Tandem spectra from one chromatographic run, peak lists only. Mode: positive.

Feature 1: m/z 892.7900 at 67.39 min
549.552 5
577.570 62
579.570 3
591.550 16
592.557 10
593.559 41
595.509 26
597.531 33
599.524 8
603.570 4
604.632 4
605.663 6
618.589 6
619.566 99
620.521 3
621.546 4
857.764 17
875.738 100

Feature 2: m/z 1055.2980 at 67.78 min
149.045 92
167.056 20
221.084 96
222.085 18
223.081 12
225.043 62
226.043 12
239.095 44
281.051 64
282.051 18
283.048 14
285.010 44
286.011 14
299.062 82
300.062 27
301.059 24
341.018 35
342.019 14
344.976 17
355.070 100
356.071 44
357.068 37
359.029 61
360.029 23
361.026 20
415.037 22
416.037 11
417.035 14

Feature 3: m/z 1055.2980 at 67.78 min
149.045 100
167.055 23
221.085 77
222.085 16
225.043 66
226.043 13
239.095 36
240.096 11
266.999 14
281.051 64
282.052 21
285.010 67
286.010 17
299.062 84
300.063 30
324.986 8
341.018 30
342.019 14
344.977 29
345.977 13
355.070 44
356.071 20
359.029 54
360.030 22
400.985 15
401.986 8
415.036 11
418.995 9

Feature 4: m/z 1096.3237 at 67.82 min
444.459 51
503.284 43
507.543 22
528.391 15
672.367 88
684.147 98
711.772 88
712.818 35
830.008 97
967.054 37
996.178 40
1021.915 36
1036.026 98
1036.912 100
1049.164 85
1050.921 65
1060.255 18
1065.766 47
1079.242 15

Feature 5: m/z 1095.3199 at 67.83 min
362.190 7
372.211 26
643.662 13
730.825 12
763.687 28
820.966 15
837.879 17
854.024 14
878.767 11
897.272 19
901.134 15
911.069 13
922.304 11
965.906 27
969.404 9
980.120 13
982.012 27
1004.107 41
1012.104 23
1021.381 14
1031.050 8
1033.156 15
1049.515 10
1050.196 40
1059.436 44
1074.245 27
1077.239 100
1078.251 16

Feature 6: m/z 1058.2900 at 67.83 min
149.045 100
151.041 18
167.055 22
221.084 93
222.085 32
223.080 33
225.043 66
226.044 21
227.040 24
239.095 49
281.051 69
282.050 23
283.049 36
285.009 35
287.007 21
299.062 73
300.062 47
301.059 40
341.018 27
343.015 25
355.070 74
356.070 56
357.068 60
358.068 20
359.030 45
360.029 36
361.026 38
417.034 24

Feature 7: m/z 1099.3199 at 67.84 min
267.208 18
298.198 11
308.331 14
371.121 18
372.729 15
415.447 27
429.051 26
453.459 16
473.389 13
504.161 11
760.190 36
771.887 12
822.009 30
840.885 22
916.900 11
926.099 35
936.883 23
943.501 12
1008.766 42
1025.863 10
1038.056 12
1040.314 27
1043.326 27
1054.029 28
1055.164 29
1064.332 26
1081.278 100
1082.484 28

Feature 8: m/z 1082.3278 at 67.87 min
281.109 28
341.117 21
349.764 18
355.100 85
407.436 24
429.264 14
433.306 20
489.057 22
503.158 18
506.395 15
551.477 14
577.205 16
626.780 17
656.028 13
682.618 14
819.578 21
837.893 19
889.798 25
941.956 22
962.486 24
971.196 15
982.135 22
1020.072 20
1026.126 14
1036.114 24
1046.302 16
1064.216 100
1065.088 49

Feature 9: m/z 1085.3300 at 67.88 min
355.377 24
360.365 21
399.174 32
430.172 23
431.103 28
476.076 21
504.223 25
597.640 18
613.707 28
643.649 29
689.764 18
747.506 20
837.764 31
838.725 25
850.645 17
887.957 28
894.275 27
898.088 26
927.901 46
941.978 19
998.204 21
1009.726 44
1039.997 28
1051.218 18
1053.970 23
1067.164 100
1067.864 19
1070.185 18

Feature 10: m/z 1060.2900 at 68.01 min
149.045 89
151.041 55
167.055 34
221.084 80
222.086 42
223.081 50
225.043 60
226.042 34
227.040 29
239.093 40
241.092 35
281.052 48
282.050 29
283.048 53
287.006 49
299.062 43
300.061 46
301.059 58
302.060 27
343.014 39
346.975 23
355.069 39
356.070 51
357.068 100
358.067 60
359.052 45
361.027 49
362.026 42

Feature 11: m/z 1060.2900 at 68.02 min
266.975 16
268.100 12
281.025 28
282.019 24
283.021 32
284.004 23
285.042 12
341.077 12
342.042 12
343.007 17
344.022 11
355.049 54
356.040 49
357.049 100
358.041 53
359.058 38
360.053 16
430.096 23
431.088 38
432.158 37
433.153 34
434.179 11
504.179 14
505.144 36
506.169 33
507.256 33
508.210 17
1043.233 35

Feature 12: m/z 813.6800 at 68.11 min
184.049 100
628.645 12
753.654 5
754.666 4
795.786 23

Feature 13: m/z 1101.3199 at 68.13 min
282.244 22
446.069 22
493.312 17
577.783 18
662.456 29
798.358 28
810.030 22
819.732 20
839.920 30
869.565 22
900.181 16
950.618 23
955.043 16
965.214 43
976.286 44
990.166 19
1010.194 20
1014.038 24
1020.122 29
1025.112 17
1038.188 29
1047.954 20
1065.640 18
1066.318 95
1067.387 21
1083.065 100
1084.256 98
1085.046 16

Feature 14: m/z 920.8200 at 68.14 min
311.236 5
573.597 27
574.576 80
575.571 67
576.599 3
577.605 19
591.534 11
593.591 11
598.557 7
599.563 11
600.592 8
601.635 9
604.686 4
605.600 9
618.598 6
619.649 40
620.655 11
621.603 16
622.540 10
623.547 11
624.605 4
648.657 11
649.565 11
835.835 3
875.898 4
885.866 6
902.843 5
903.849 100

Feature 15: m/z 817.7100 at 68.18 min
184.007 100
184.966 16
185.981 3
495.424 11
496.460 15
544.429 5
549.542 8
550.528 15
572.489 4
575.603 5
576.578 9
578.585 3
798.767 10
799.773 22
800.726 25

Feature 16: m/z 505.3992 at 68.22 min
165.067 5
221.176 8
223.154 6
251.262 4
269.225 5
281.099 48
282.047 22
283.067 51
284.120 6
341.037 8
343.166 11
391.385 5
403.689 5
417.043 41
421.415 5
429.442 4
430.373 4
431.347 7
445.470 17
447.062 23
447.716 9
459.541 11
460.343 19
463.552 8
487.430 100
488.496 28
489.275 14
496.793 10

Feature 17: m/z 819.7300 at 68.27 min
519.501 9
520.508 8
547.528 87
548.475 100
549.150 5
574.503 3
575.553 7
576.547 9
801.787 15
802.766 29

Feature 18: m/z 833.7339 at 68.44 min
101.072 4
101.075 4
123.155 5
136.054 4
146.982 5
149.046 8
151.112 30
152.115 7
179.144 6
184.073 100
185.078 6
195.180 4
221.085 18
238.924 4
262.764 4
281.053 10
285.010 6
299.062 9
300.058 5
355.071 29
356.070 13
359.029 6
474.959 5
498.979 5
520.745 5
606.554 19
650.581 16

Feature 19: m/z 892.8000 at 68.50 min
451.386 3
477.432 5
493.415 9
547.530 13
549.606 5
573.620 4
575.572 44
577.549 100
578.560 10
579.602 11
591.539 17
593.572 26
601.584 34
603.583 7
605.609 16
619.587 60
621.521 4
623.574 5
839.851 4
857.793 45
875.152 9
875.831 39

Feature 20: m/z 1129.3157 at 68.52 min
149.045 87
167.055 17
221.084 100
222.085 18
225.043 81
226.043 17
239.095 52
281.052 60
282.053 18
285.010 38
286.010 14
299.062 80
300.062 26
301.061 12
341.018 48
342.017 20
343.017 11
344.977 15
355.070 86
356.071 32
357.068 30
359.029 73
360.028 28
361.027 26
400.987 12
415.035 19
416.036 12
429.087 12

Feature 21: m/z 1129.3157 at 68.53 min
149.045 90
150.044 9
167.055 18
221.084 100
222.084 18
225.043 66
226.043 13
239.095 51
240.096 10
266.998 8
281.051 62
282.051 20
285.010 43
286.010 11
299.062 84
300.062 29
341.018 48
342.019 22
344.977 16
355.070 100
356.070 40
359.028 84
360.029 30
400.985 16
415.036 20
416.035 10
429.088 12
430.092 10

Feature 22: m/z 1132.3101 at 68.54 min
149.045 100
151.042 19
167.055 24
221.084 98
222.085 34
223.081 20
225.043 72
226.044 21
227.039 19
239.095 52
281.051 54
282.052 27
283.047 24
285.010 38
287.007 28
299.062 69
300.062 28
301.058 44
341.018 32
342.018 19
343.016 28
355.070 67
356.071 47
357.068 68
359.029 67
360.029 33
361.026 54
417.036 22

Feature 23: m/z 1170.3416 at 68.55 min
497.565 24
517.117 23
521.695 29
690.781 22
715.606 26
750.708 24
778.883 26
803.887 38
883.187 23
897.196 25
919.786 43
927.263 36
941.726 43
1023.211 20
1035.033 21
1090.161 31
1108.062 35
1111.506 38
1114.332 23
1125.485 20
1126.247 65
1135.445 36
1136.138 49
1141.740 21
1153.151 100
1154.319 41
1155.404 36
1163.233 65

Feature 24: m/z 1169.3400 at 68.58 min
254.240 25
315.316 20
340.267 15
386.143 18
465.269 19
673.772 14
837.787 40
838.964 14
865.211 19
869.521 22
907.251 16
954.202 21
1028.948 19
1037.364 24
1051.102 13
1068.380 13
1088.113 15
1092.145 18
1106.791 37
1109.180 22
1111.924 18
1116.372 21
1124.360 15
1141.920 14
1149.211 24
1150.477 30
1151.168 100
1152.093 87

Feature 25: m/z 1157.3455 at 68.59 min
251.145 29
280.210 35
341.183 39
356.023 78
372.162 32
429.119 100
430.196 56
503.940 69
577.692 32
717.666 27
731.861 33
812.105 38
837.910 25
862.943 42
866.929 36
975.855 34
990.770 39
1008.225 37
1009.001 39
1035.351 43
1042.054 86
1094.121 39
1098.331 69
1113.230 55
1114.891 35
1140.138 59
1141.222 72
1142.209 63

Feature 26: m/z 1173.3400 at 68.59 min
326.017 13
355.088 28
371.060 29
372.237 22
429.189 15
471.346 27
535.745 16
599.905 22
692.708 34
770.730 17
783.293 25
837.898 25
850.810 21
867.389 17
894.052 19
915.031 19
920.487 18
927.775 17
945.971 43
1033.010 16
1108.106 26
1113.897 22
1124.250 21
1127.010 51
1137.753 21
1154.174 12
1155.142 63
1156.455 100

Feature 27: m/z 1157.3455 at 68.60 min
346.209 24
355.113 47
428.396 19
429.300 76
574.447 19
614.755 47
633.534 25
639.602 23
768.628 24
771.631 19
790.857 38
837.915 22
852.047 23
858.213 22
993.392 32
1061.969 22
1064.050 33
1087.244 45
1093.039 29
1094.314 20
1097.765 33
1110.743 56
1112.406 79
1121.919 22
1139.241 20
1140.248 100
1141.395 19
1148.938 26

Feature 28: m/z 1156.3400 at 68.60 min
341.115 19
355.164 54
429.146 83
431.343 9
503.370 13
800.621 12
829.647 14
840.111 10
868.087 10
912.612 17
969.591 12
988.721 10
1041.122 14
1053.422 15
1056.023 12
1073.064 10
1075.183 9
1090.098 10
1090.962 15
1093.241 27
1096.696 15
1111.345 50
1113.900 11
1120.291 27
1121.180 60
1138.056 39
1138.977 58
1156.348 100

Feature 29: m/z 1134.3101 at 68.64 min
267.050 12
267.973 10
268.948 12
281.047 24
282.007 17
283.007 33
284.034 10
341.096 20
342.123 20
342.996 32
344.071 13
355.010 35
356.138 38
357.073 97
358.035 42
359.140 31
360.143 10
429.067 45
430.080 46
431.108 100
432.060 59
433.086 47
434.042 10
505.107 19
506.137 17
507.111 10
1116.789 10
1117.501 16

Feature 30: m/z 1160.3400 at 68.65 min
278.307 40
325.159 17
358.335 53
403.091 22
429.038 59
431.131 81
504.012 23
505.211 27
506.351 18
543.408 19
565.685 47
741.797 25
780.012 22
813.586 36
905.887 25
913.625 29
926.214 100
972.804 78
974.851 54
1063.889 68
1085.924 35
1100.021 66
1102.320 37
1113.226 34
1115.383 48
1128.993 50
1141.916 52
1142.874 72

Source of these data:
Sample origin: Mus musculus
Acquired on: LTQ Orbitrap Velos
Preparation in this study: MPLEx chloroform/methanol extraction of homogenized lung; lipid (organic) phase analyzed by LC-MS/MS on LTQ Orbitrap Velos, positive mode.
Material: lung
Time: 4 days
Method: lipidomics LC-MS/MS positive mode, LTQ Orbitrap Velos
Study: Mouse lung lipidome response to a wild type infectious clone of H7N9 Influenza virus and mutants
